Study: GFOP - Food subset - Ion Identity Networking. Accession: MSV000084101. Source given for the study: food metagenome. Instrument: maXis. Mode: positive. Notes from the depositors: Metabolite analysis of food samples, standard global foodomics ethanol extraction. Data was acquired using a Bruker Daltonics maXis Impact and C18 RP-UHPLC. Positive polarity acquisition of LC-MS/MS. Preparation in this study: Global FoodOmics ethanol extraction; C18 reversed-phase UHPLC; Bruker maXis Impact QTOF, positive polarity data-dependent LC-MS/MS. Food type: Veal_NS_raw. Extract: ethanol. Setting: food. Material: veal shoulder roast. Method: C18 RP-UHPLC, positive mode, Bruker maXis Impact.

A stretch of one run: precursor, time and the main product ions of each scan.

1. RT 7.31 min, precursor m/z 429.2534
strong (>30%): 337.206 355.216
medium (5-30%): 132.104 243.090 261.100 319.190 337.163 338.208 356.220
weak (<5%): 340.220 373.217

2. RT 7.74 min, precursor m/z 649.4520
strong (>30%): 649.452
medium (5-30%): 133.088 337.105

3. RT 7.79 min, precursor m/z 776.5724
strong (>30%): 133.084 177.111 184.072 776.575
medium (5-30%): 89.061 169.192 185.074 213.222 221.139 257.245 265.163 301.272 759.550 760.550
weak (<5%): 258.244 773.620

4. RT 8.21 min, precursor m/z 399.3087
strong (>30%): 399.308
medium (5-30%): 175.013 231.077
weak (<5%): 176.017

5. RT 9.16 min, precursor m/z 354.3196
strong (>30%): 184.073 264.268
medium (5-30%): 86.100 104.108 125.000 185.081 265.271
weak (<5%): 256.257

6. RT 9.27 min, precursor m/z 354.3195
strong (>30%): 184.073 264.268
medium (5-30%): 125.001 265.266
weak (<5%): 99.063 185.075

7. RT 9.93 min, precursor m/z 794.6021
strong (>30%): 184.073
medium (5-30%): 146.982 185.076 606.558 651.536 735.530 736.537 794.603
weak (<5%): 86.097 125.002 186.077 307.297 385.274 589.556 590.570 605.548 607.551 611.538 652.542 737.549 738.537 792.547 792.595

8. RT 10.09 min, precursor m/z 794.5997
strong (>30%): 184.074 651.535 652.538
medium (5-30%): 146.981 653.542 735.531 736.536 794.603
weak (<5%): 95.087 97.100 117.069 119.086 125.003 131.085 133.100 135.117 145.103 173.133 185.076 265.257 307.303 341.303 354.277 385.269 589.550 605.544 606.554 607.570 611.555 612.536 612.575 627.526 654.551 655.559 737.535 792.590

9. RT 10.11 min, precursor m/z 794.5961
strong (>30%): 184.073 651.535
medium (5-30%): 146.981 652.537 653.546 735.528 736.538 794.603
weak (<5%): 81.071 109.101 119.085 121.100 124.998 131.089 145.101 159.114 185.074 186.075 201.165 211.148 267.269 307.299 308.305 341.306 354.280 385.277 589.555 590.550 605.547 606.555 611.539 652.457 654.544 737.536 791.567 792.582

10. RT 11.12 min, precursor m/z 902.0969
strong (>30%): 902.099
medium (5-30%): 533.333 823.544 899.115 899.630
weak (<5%): 200.123 215.167 305.977 417.235 418.250 475.289 534.337 591.359 592.379 649.411 707.453 765.493 766.493 881.593 898.761

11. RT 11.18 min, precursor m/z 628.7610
strong (>30%): 628.758
medium (5-30%): 389.249 621.420

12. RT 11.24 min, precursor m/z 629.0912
strong (>30%): 628.077 628.757 629.096 629.429
medium (5-30%): 628.406 629.552

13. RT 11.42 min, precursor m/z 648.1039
strong (>30%): 648.102
medium (5-30%): 473.288 563.380 645.553

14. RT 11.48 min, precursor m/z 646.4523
strong (>30%): 417.249

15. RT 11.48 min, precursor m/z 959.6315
strong (>30%): 959.639
medium (5-30%): 87.045 475.285 649.415 707.466 957.149
weak (<5%): 117.090 533.328 592.378 765.512 881.567 939.642 957.650

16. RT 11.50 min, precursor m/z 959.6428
strong (>30%): 959.639
medium (5-30%): 707.461
weak (<5%): 87.047 99.081 117.087 157.123 200.120 533.328 591.380 649.416 765.495 823.530 957.677

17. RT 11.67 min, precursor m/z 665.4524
strong (>30%): 394.243 447.278 533.336 651.421

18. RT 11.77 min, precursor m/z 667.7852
strong (>30%): 667.785
medium (5-30%): 651.770

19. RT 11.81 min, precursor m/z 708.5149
strong (>30%): 495.268 551.328 552.334 607.388 608.394 663.452 664.456
medium (5-30%): 439.199 496.271 497.267 553.340 609.398 644.605 665.456 705.790

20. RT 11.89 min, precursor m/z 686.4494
strong (>30%): 686.451
medium (5-30%): 394.248 417.248 475.279 481.305 591.368 671.113
weak (<5%): 452.795 670.777 684.448

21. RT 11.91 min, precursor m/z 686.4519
strong (>30%): 686.449
medium (5-30%): 417.248 475.294
weak (<5%): 258.161 423.265 481.308 510.325 533.336 671.117 671.776 683.439

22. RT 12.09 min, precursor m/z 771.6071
strong (>30%): 184.071 771.617
medium (5-30%): 489.365 515.377
weak (<5%): 164.013 195.097 516.371 627.539 629.551

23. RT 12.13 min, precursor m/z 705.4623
strong (>30%): 705.463
medium (5-30%): 423.266 452.284 481.306 510.322 690.799

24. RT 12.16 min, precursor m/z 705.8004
strong (>30%): 705.800
medium (5-30%): 394.244 423.273 481.304 510.326 533.332 690.464
weak (<5%): 417.239

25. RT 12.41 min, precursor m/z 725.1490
strong (>30%): 725.144
medium (5-30%): 417.247 452.288 685.414 709.810

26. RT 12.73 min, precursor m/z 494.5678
strong (>30%): 494.565
medium (5-30%): 492.553

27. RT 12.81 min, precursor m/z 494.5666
strong (>30%): 494.566
medium (5-30%): 492.550

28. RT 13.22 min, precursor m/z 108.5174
strong (>30%): 57.938 88.004 97.010 99.948 101.950 106.014
